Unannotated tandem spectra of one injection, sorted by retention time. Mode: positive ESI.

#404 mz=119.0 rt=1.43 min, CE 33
**50-100%** 100.9
**15-50%** 71.9; 119.0
**0-15%** 73.0; 76.0; 87.0; 89.0; 91.0; 110.0

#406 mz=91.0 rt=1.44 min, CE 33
**50-100%** 90.9
**0-15%** 61.7

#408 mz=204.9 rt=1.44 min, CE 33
**50-100%** 188.2
**15-50%** 187.3
**0-15%** 149.0; 169.2; 170.0; 186.1

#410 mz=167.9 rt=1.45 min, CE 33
**50-100%** 125.9; 150.9
**15-50%** 150.2
**0-15%** 83.9; 121.0; 121.9; 134.9; 140.0; 149.1; 168.0

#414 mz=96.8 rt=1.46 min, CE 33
**50-100%** 96.9
**0-15%** 69.0

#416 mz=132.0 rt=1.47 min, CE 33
**50-100%** 85.8
**0-15%** 131.9

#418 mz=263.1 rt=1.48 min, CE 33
**50-100%** 132.0
**0-15%** 86.0; 172.9; 187.0; 230.9; 249.0

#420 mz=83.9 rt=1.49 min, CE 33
**50-100%** 83.9

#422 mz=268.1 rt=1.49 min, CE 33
**50-100%** 135.9
**0-15%** 88.9; 136.9; 232.9; 250.3; 251.0

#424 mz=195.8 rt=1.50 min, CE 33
**50-100%** 163.9
**15-50%** 163.0
**0-15%** 133.1; 167.0; 177.1; 178.0; 179.1; 180.6; 181.3; 181.9

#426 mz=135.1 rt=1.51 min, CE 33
**50-100%** 89.0
**0-15%** 135.0

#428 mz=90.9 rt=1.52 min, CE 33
**50-100%** 90.0
**15-50%** 90.9

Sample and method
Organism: Nicotiana tabacum
Strain: White Burley
Material: leaf
Method: LC-MS positive ion mode, Thermo LTQ
Project: M-CMV infected Nicotiana tabacum
Repository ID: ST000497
